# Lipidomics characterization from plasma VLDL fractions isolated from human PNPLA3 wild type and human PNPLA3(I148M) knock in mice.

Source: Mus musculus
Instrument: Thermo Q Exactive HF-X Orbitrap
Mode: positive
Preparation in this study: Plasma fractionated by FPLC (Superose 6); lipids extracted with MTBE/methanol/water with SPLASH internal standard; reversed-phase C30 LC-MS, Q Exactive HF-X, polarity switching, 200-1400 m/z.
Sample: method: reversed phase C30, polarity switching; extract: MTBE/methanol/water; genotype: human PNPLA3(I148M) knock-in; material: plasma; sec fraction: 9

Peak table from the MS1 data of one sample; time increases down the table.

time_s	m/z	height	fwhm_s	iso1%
1291	245.1609	1.2e5	5	-
1293	680.5792	3.8e5	90	-
1293	1007.8647	3.6e5	91	-
1293	443.3346	3.2e5	91	-
1293	943.8524	2.6e5	8	-
1293	291.2540	1.7e5	53	-
1293	1071.9401	1.6e5	24	-
1293	341.1571	1.7e5	12	-
1294	311.2078	1.4e5	10	-
1294	229.1049	1.3e5	8	-
1295	728.6191	2.4e5	5	-
1295	385.2927	2.1e5	25	-
1295	722.6570	1.6e5	3	-
1295	794.7012	1.5e5	3	-
1296	235.1303	2.3e5	27	-
1296	859.7616	2.0e5	7	-
1296	325.2600	1.9e5	22	-
1296	801.4954	1.6e5	4	-
1296	309.2035	1.5e5	11	-
1296	690.6966	1.5e5	26	-
1296	264.1814	1.2e5	19	-
1297	275.1468	1.5e5	9	-
1297	240.1082	1.5e5	6	-
1297	254.1613	1.4e5	7	-
1297	286.2377	1.4e5	17	-
1297	364.3054	1.1e5	8	-
1298	901.8055	3.2e5	4	-
1298	219.1958	2.1e5	3	-
1298	897.7320	1.9e5	4	-
1298	327.1780	1.7e5	51	-
1298	384.3474	1.6e5	39	-
1298	669.6287	1.5e5	9	-
1298	225.2075	1.4e5	10	-
1298	494.4769	1.3e5	13	-
1298	219.2022	1.3e5	3	-
1298	339.2504	1.3e5	9	-
1299	294.9390	1.8e5	56	-
1299	773.7871	1.8e5	21	-
1299	577.5166	1.7e5	10	-
1299	210.0987	1.5e5	21	-
1299	271.1766	1.4e5	21	-
1300	921.8232	2.3e5	4	-
1300	220.1059	2.0e5	10	-
1300	311.1448	1.9e5	38	-
1300	1021.0988	1.6e5	9	-
1300	210.1603	1.5e5	4	-
1300	281.1599	1.3e5	12	-
1300	420.3322	1.3e5	5	-
1301	261.1963	1.8e5	25	-
1301	440.3140	1.7e5	15	-
1301	338.2177	1.6e5	23	-
1301	615.4878	1.5e5	11	-
1301	224.9494	1.4e5	5	-
1302	419.3152	1.7e5	27	-
1302	207.1494	1.5e5	19	-
1302	211.1442	1.3e5	9	-
1303	1072.9425	1.4e5	6	-
1303	293.1969	1.2e5	9	-
1304	311.1829	1.6e5	18	-
1304	224.1500	1.5e5	31	-
1304	707.4923	1.4e5	7	-
1304	310.1125	1.3e5	18	-
1305	325.1985	1.6e5	40	-
1305	258.1563	1.3e5	17	-
1306	251.1255	1.6e5	26	-
1307	437.1937	2.9e5	88	-
1307	343.2243	2.1e5	49	-
1307	469.3936	2.0e5	64	-
1307	466.3768	1.9e5	16	-
1307	730.6598	1.7e5	25	-
1307	215.1391	1.3e5	13	-
1307	615.6191	1.2e5	8	-
1308	245.1362	1.6e5	9	-
1308	723.6408	1.2e5	6	-
1308	937.0051	1.1e5	4	-
1309	365.1361	3.5e5	82	-
1309	302.2338	1.5e5	16	-
1309	211.1693	1.4e5	11	-
1309	329.2450	1.4e5	6	-
1309	393.2980	1.4e5	12	-
1309	689.6443	1.4e5	6	-
1309	263.0816	1.2e5	8	-
1310	381.3407	1.5e5	12	-
1311	204.1240	1.6e5	13	-
1311	220.1059	1.5e5	6	-
1312	890.8177	3.2e5	6	61
1312	419.3153	1.8e5	11	-
1312	321.2645	1.6e5	40	-
1313	990.8665	2.1e5	64	-
1313	864.8032	1.8e5	7	-
1313	212.1397	1.4e5	16	-
1313	524.3678	1.4e5	11	-
1313	286.1342	1.3e5	6	-
1313	235.1179	1.3e5	6	-
1314	360.3238	1.5e5	22	-
1314	288.1303	1.4e5	25	-
1314	228.1458	1.3e5	12	-
1314	717.7247	2.8e5	78	-
1314	231.1202	2.3e5	87	-
1314	994.0716	1.7e5	5	-
1314	209.1650	1.6e5	18	-
1314	414.2700	1.6e5	6	-
1314	243.0195	1.5e5	14	-
1314	311.2078	1.5e5	17	-
1314	213.1712	1.3e5	11	-
1315	243.1567	1.9e5	25	-
1315	341.1571	1.8e5	61	-
1315	323.1827	1.7e5	25	-
1315	740.5785	1.5e5	16	-
1316	744.6750	2.3e5	77	-
1316	815.7180	1.5e5	21	-
1317	222.1715	1.5e5	16	-
1317	392.2882	1.5e5	11	-
1317	257.1146	1.4e5	5	-
1317	281.1725	1.3e5	14	-
1318	265.1269	2.1e5	35	-
1318	214.1803	1.7e5	49	-
1318	211.0967	1.7e5	13	-
1319	272.1549	3.0e5	91	-
1319	275.1468	1.6e5	18	-
1319	339.1777	1.6e5	27	-
1319	301.1263	1.6e5	65	-
1319	277.2022	1.4e5	10	-
1319	222.1349	1.4e5	26	-
1319	279.1584	1.4e5	5	-
1319	327.3007	1.4e5	9	-
1319	313.1984	1.4e5	17	-
1319	341.2301	1.4e5	15	-
1319	380.2777	1.2e5	11	-
1320	378.3213	1.8e5	5	-
1320	281.1598	1.6e5	10	-
1320	278.1603	1.5e5	11	-
1321	645.6662	3.1e5	69	-
1321	729.7602	1.7e5	7	-
1321	215.1391	1.5e5	6	-
1321	229.1050	1.4e5	14	-
1322	341.2663	3.7e5	91	-
1322	705.5910	2.6e5	87	-
1322	331.2093	2.2e5	90	-
1322	311.2559	2.0e5	57	-
1322	561.5726	1.9e5	55	-
1322	408.3325	1.9e5	69	-
1322	212.1759	1.8e5	41	-
1322	589.6039	1.8e5	22	-
1322	218.1082	1.7e5	38	-
1322	407.3350	1.7e5	19	-
1322	240.1455	1.6e5	17	-
1322	420.3321	1.6e5	15	-
1322	252.1813	1.5e5	34	-
1322	859.7628	1.4e5	11	-
1322	303.2541	1.4e5	7	-
1322	509.4753	1.4e5	9	-
1322	457.2775	2.1e5	83	-
1322	235.1304	2.0e5	19	-
1322	325.1986	2.0e5	18	-
1322	385.2928	1.7e5	26	-
1322	311.1829	1.7e5	18	-
1322	496.3850	1.6e5	26	-
1322	252.1451	1.5e5	4	-
1322	735.6387	1.5e5	11	-
1323	213.0983	3.3e5	290	-
1323	249.1560	2.1e5	49	-
1323	320.2560	1.9e5	87	-
1323	210.0851	1.8e5	69	-
1323	340.3324	1.8e5	88	-
1323	345.1886	1.8e5	46	-
1323	271.1766	1.7e5	23	-
1323	372.2805	1.6e5	6	-
1323	263.1868	1.6e5	7	-
1323	798.7212	1.4e5	10	-
1323	369.2613	1.2e5	8	-
1324	444.3239	2.1e5	83	-
1324	241.0698	1.6e5	11	-
1324	205.0750	1.4e5	4	-
1325	956.8647	3.0e5	6	85
1325	542.4271	2.3e5	99	-
1325	757.6936	2.0e5	37	-
1325	453.3984	1.7e5	51	-
1325	329.1571	1.4e5	6	-
1325	230.1753	1.4e5	12	-
1325	757.7912	1.3e5	3	-
1326	335.9784	1.7e5	36	-
1327	745.7556	2.7e5	89	-
1327	773.7868	2.1e5	52	-
1327	483.2723	2.1e5	88	-
1327	356.2854	1.9e5	62	-
1327	739.7045	1.8e5	50	-
1327	994.0725	1.8e5	12	-
1327	694.6908	1.6e5	13	-
1327	213.1712	1.3e5	11	-
1328	283.2245	3.1e5	91	-
1328	524.3679	1.9e5	9	-
1328	791.6905	1.7e5	28	-
1328	577.5696	1.6e5	15	-
1328	209.1650	1.5e5	9	-
1329	440.3142	1.5e5	22	-
1329	535.5028	1.5e5	26	-
1329	259.1519	1.4e5	7	-
1329	211.1443	1.3e5	6	-
1329	265.0036	1.3e5	9	-
1329	281.1222	3.8e5	251	-
1329	287.1467	2.4e5	91	-
1329	243.1566	2.0e5	19	-
1329	309.2036	1.7e5	15	-
1329	227.1868	1.6e5	21	-
1329	268.1399	1.6e5	27	-
1329	216.1457	1.6e5	6	-
1329	293.1970	1.3e5	7	-
1330	466.3764	1.7e5	25	-
1330	646.6703	1.6e5	4	-
1330	494.4775	1.3e5	6	-
1330	273.1311	1.2e5	7	-
1331	360.3238	1.4e5	16	-
1332	726.6118	2.7e5	87	-
1332	240.1707	2.4e5	180	-
1332	371.1023	1.4e5	8	-
1333	551.2412	3.0e5	91	-
1333	369.2980	2.3e5	94	-
1333	409.3718	1.6e5	12	-
1333	205.0749	1.5e5	8	-
1333	549.4821	1.5e5	15	-
1333	1154.1538	1.4e5	13	-
1334	266.1729	3.3e5	80	-
1334	343.2242	1.9e5	33	-
1334	277.2022	1.5e5	11	-
1335	673.6975	3.0e5	79	-
1335	332.1491	2.0e5	29	-
1335	1072.0645	1.4e5	6	-
1336	390.2981	2.5e5	91	-
1336	257.1362	1.6e5	34	-
1336	407.3347	1.4e5	10	-
1336	815.7177	1.4e5	6	-
1336	327.0081	1.3e5	11	-
1337	766.7180	3.3e5	88	-
1337	350.2982	3.3e5	305	-
1337	311.1448	1.8e5	24	-
1337	207.1494	1.5e5	34	-
1337	343.2458	1.5e5	19	-
1337	419.3153	1.9e5	8	-
1337	204.1240	1.6e5	19	-
1337	281.1598	1.5e5	15	-
1337	211.1443	1.5e5	18	-
1337	222.1348	1.4e5	10	-
1337	494.4772	1.3e5	8	-
1337	211.1693	1.1e5	7	-
1338	547.2893	1.8e5	14	-
1338	235.1303	1.7e5	23	-
1338	378.3212	1.6e5	10	-
1338	801.8175	1.6e5	17	-
1338	357.1520	1.4e5	8	-
1338	229.1049	1.4e5	9	-
1338	238.1915	1.2e5	6	-
1339	224.9501	1.8e5	37	-
1339	286.2378	1.6e5	37	-
1339	240.1455	1.5e5	17	-
1339	718.7278	1.3e5	17	-
1340	221.1014	2.1e5	84	-
1340	452.3583	1.9e5	21	-
1340	373.1833	1.8e5	49	-
1340	577.5695	1.7e5	16	-
1340	251.1255	1.4e5	4	-
1340	1013.9967	1.4e5	12	-
1340	294.2278	1.4e5	11	-
1341	600.4692	1.6e5	11	-
1341	313.9963	1.5e5	6	-
1341	414.2700	1.4e5	4	-
1342	339.2503	1.2e5	6	-
1344	619.5966	2.0e5	36	-
1344	509.4749	1.9e5	25	-
1344	908.9750	1.3e5	4	-
1344	241.0697	1.2e5	7	-
1344	409.3123	3.8e5	90	-
1344	245.1362	1.8e5	25	-
1344	1071.9404	1.8e5	41	-
1344	252.1811	1.4e5	5	-
1344	226.1552	1.3e5	7	-
1344	311.2078	1.3e5	11	-
1345	703.6903	1.7e5	15	-
1345	217.1198	1.6e5	8	-
1345	288.1303	1.5e5	19	-
1345	212.1396	1.3e5	6	-
1346	415.2115	3.3e5	81	-
1346	406.2932	2.5e5	89	-
1346	321.2643	1.9e5	29	-
1346	378.3208	1.6e5	10	-
1346	385.2928	1.6e5	15	-
1346	862.8237	1.6e5	4	-
1346	230.1753	1.5e5	21	-
1346	329.1568	1.5e5	10	-
1346	938.0100	1.5e5	18	-
1346	1040.0460	1.5e5	5	-
1346	661.6638	1.4e5	6	-
1346	746.7600	1.2e5	4	-
1347	932.8651	3.4e5	7	62
1347	761.6708	3.4e5	69	-
1347	743.6782	2.4e5	92	-
1347	265.1270	2.3e5	25	-
1347	430.3645	2.2e5	150	-
1347	356.2855	1.8e5	16	-
1347	1050.1351	1.7e5	23	-
1347	309.2035	1.7e5	10	-
1347	272.1857	1.4e5	25	-
1348	717.6143	2.7e5	73	-
1348	739.7042	2.2e5	9	-
1348	740.7028	1.9e5	58	-
1348	261.1962	1.9e5	18	-
1348	332.1491	1.6e5	11	-
1349	279.1578	1.7e5	12	-
1349	255.1451	1.6e5	32	-
1349	215.1392	1.5e5	6	-
1349	722.7218	1.5e5	12	-
1349	327.1779	1.4e5	20	-
1350	668.6181	1.9e5	66	-
1350	360.3240	1.3e5	13	-
1350	308.2433	2.4e5	94	-
1350	937.0059	2.4e5	37	-
1350	815.7185	1.8e5	12	-
1350	210.0851	1.7e5	16	-
1350	1013.9948	1.1e5	4	-
1351	297.1673	1.8e5	53	-
1351	281.2337	1.2e5	10	-
1351	243.1705	1.2e5	5	-
1352	258.1562	1.7e5	15	-
1352	524.3677	1.6e5	28	-
1352	209.1650	1.5e5	27	-
1352	263.1116	1.2e5	12	-
1353	787.6889	2.5e5	30	-
1353	263.0816	2.2e5	46	-
1353	1100.0936	2.1e5	11	-
1353	278.1603	1.8e5	19	-
1353	325.2601	1.5e5	14	-
1353	798.7204	1.4e5	7	-
1353	908.9753	1.3e5	4	-
1353	216.1458	1.1e5	8	-
1354	785.6892	3.1e5	66	-
1354	740.5786	1.7e5	13	-
1354	229.1049	1.6e5	14	-
1354	325.1984	1.5e5	16	-
1355	725.6884	2.5e5	68	-
1355	224.1501	1.4e5	26	-
1355	252.1086	1.2e5	4	-
1356	547.2891	2.1e5	17	-
1356	301.1623	2.0e5	25	-
1356	765.7205	2.0e5	88	-
1356	969.8914	1.3e5	6	-
1356	243.0195	1.3e5	16	-
1357	880.8336	3.7e5	7	76
1357	770.6901	3.3e5	86	-
1357	283.1872	2.1e5	23	-
1357	518.2604	1.9e5	62	-
1357	990.8667	1.6e5	6	-
1357	277.2021	1.5e5	15	-
1358	814.7156	2.8e5	77	-
1358	301.1263	2.0e5	15	-
1358	343.2458	1.7e5	19	-
1358	249.1565	1.7e5	32	-
1358	757.6932	1.6e5	26	-
1358	304.1211	1.5e5	7	-
1358	425.2874	1.5e5	6	-
1358	577.5133	1.5e5	6	-
1358	219.1452	3.0e5	66	-
1358	1049.1313	2.5e5	37	83
1358	293.1721	1.9e5	10	-
1358	275.1468	1.5e5	8	-
1358	1183.1855	1.5e5	8	-
1358	372.2803	1.3e5	7	-
1359	310.1123	1.7e5	10	-
1359	1077.1621	1.6e5	12	-
1360	207.0853	3.3e5	91	-
1360	311.2557	2.1e5	25	-
1360	244.1406	2.0e5	24	-
1360	218.1083	1.6e5	9	-
1361	440.3140	1.9e5	22	-
1361	739.7048	1.8e5	19	-
1361	385.2929	1.8e5	7	-
1361	407.3346	1.6e5	10	-
1361	311.1828	1.4e5	10	-
1362	309.1306	2.3e5	91	-
1362	859.7623	2.0e5	37	-
1363	210.0986	2.1e5	201	-
1363	291.2539	2.0e5	35	-
1363	268.1400	1.8e5	23	-
1363	327.0080	1.7e5	15	-
1363	225.2075	1.6e5	18	-
1363	323.1827	1.6e5	29	-
1364	279.0934	3.5e5	17	-
1364	219.0862	3.3e5	15	-
1364	222.1714	2.3e5	29	-
1364	549.4820	2.3e5	52	-
1364	567.4926	2.1e5	7	-
1364	286.2377	2.0e5	38	-
1364	207.1493	2.0e5	25	-
1364	329.0053	1.9e5	9	-
1364	373.1832	1.6e5	8	-
1364	251.1254	1.5e5	19	-
1364	332.1491	3.6e5	12	-
1364	261.2424	3.6e5	11	-
1364	294.1550	3.5e5	12	-
1364	290.2339	3.3e5	28	-
1364	224.9486	2.7e5	30	-
